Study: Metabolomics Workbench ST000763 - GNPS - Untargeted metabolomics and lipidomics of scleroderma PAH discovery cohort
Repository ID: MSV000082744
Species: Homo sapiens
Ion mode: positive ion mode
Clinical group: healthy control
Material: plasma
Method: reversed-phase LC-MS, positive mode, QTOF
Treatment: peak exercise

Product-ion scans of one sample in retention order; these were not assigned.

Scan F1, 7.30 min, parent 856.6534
184.0726 = 11
219.1736 = 6
220.1792 = 3
739.6339 = 1
761.4998 = 2
769.6293 = 1
773.5206 = 1
785.5379 = 1
786.5341 = 3
791.5542 = 2
796.6328 = 3
797.5052 = 1
798.6348 = 43
800.5516 = 2
848.6695 = 1
856.6414 = 100

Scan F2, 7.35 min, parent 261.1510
88.1115 = 19
98.9777 = 100
99.9821 = 25
140.0034 = 41
141.0100 = 18
158.9910 = 19
159.0150 = 57
159.0322 = 28
160.0016 = 69
160.0222 = 13
160.0371 = 28
174.1117 = 26

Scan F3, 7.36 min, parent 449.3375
59.0638 = 57
250.2554 = 2
350.3437 = 2
410.3076 = 2
419.3141 = 13
419.8156 = 2
449.3384 = 100

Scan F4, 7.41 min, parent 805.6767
184.0732 = 16
185.0757 = 1
361.2752 = 1
388.2914 = 1
413.2670 = 1
414.2700 = 2
415.2721 = 1
622.6140 = 1
664.5779 = 1
746.6025 = 2
747.6115 = 2
805.6708 = 100

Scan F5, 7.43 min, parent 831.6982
184.0733 = 18
185.0767 = 1
771.6054 = 1
772.6125 = 1
773.6461 = 25
813.6849 = 1
831.6886 = 100

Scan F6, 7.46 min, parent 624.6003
59.0630 = 12
234.1112 = 1
236.2415 = 1
245.2226 = 2
264.2719 = 1
309.2622 = 1
311.2561 = 1
312.2679 = 1
326.2864 = 1
327.2421 = 2
327.2578 = 5
337.2738 = 2
338.2732 = 4
339.2843 = 2
340.2924 = 1
341.2903 = 1
379.2825 = 3
407.3193 = 5
435.3520 = 1
463.3631 = 1
491.4102 = 1
491.4307 = 1
519.4218 = 1
519.4512 = 4
537.3120 = 1
548.5440 = 3
566.5441 = 1
571.5346 = 1
589.5089 = 10
606.5649 = 3
606.5900 = 3
606.6202 = 2
607.3875 = 1
607.5269 = 4
607.5894 = 1
624.6030 = 100

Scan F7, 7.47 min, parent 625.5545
59.0631 = 100
88.1142 = 9
235.1011 = 5
236.2433 = 5
264.2633 = 4
327.2486 = 14
328.2572 = 8
328.2827 = 6
370.3681 = 4
408.3097 = 4
519.4543 = 3
520.4243 = 4
548.5146 = 4
590.5194 = 11
590.5983 = 4
607.5828 = 8
607.6032 = 7
608.3828 = 5
608.5585 = 4

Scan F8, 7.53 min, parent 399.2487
57.0793 = 1
59.0631 = 6
88.1128 = 9
101.0935 = 2
199.0714 = 9
299.1649 = 20
338.9591 = 4
381.2804 = 10
381.3218 = 8
399.2482 = 100

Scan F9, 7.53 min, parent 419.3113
71.0847 = 1
86.0965 = 1
88.1165 = 3
127.1502 = 2
149.0234 = 23
162.9333 = 3
162.9458 = 8
222.0245 = 1
262.2581 = 10
275.1730 = 2
293.1794 = 5
410.3030 = 16
419.3105 = 100

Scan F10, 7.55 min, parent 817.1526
86.0972 = 7
125.0038 = 8
184.0734 = 100
185.0756 = 38
186.0775 = 30
187.0830 = 5
626.5759 = 13
652.6116 = 4
653.6089 = 11
752.5763 = 19
758.5645 = 5
759.5677 = 12
762.5775 = 12
763.5873 = 10
795.6265 = 7
797.6369 = 4
797.6542 = 7
798.6251 = 5
807.1313 = 10
809.6285 = 22
809.6608 = 25
810.6498 = 12
811.6597 = 46
812.6069 = 8
812.6522 = 8
812.6853 = 10
814.6773 = 3
817.1627 = 5

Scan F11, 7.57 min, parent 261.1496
88.1143 = 11
98.9757 = 100
99.9803 = 69
101.0063 = 12
115.9759 = 9
140.0029 = 47
141.0208 = 14
158.9931 = 73
159.0316 = 20
160.0020 = 38
160.0350 = 5
201.0242 = 11
201.0588 = 8
201.1062 = 11
220.0601 = 18
226.1186 = 6
244.1257 = 19

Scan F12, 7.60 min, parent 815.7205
125.0000 = 3
184.0727 = 100
185.0759 = 42
186.0773 = 16
797.6811 = 11
813.0801 = 4
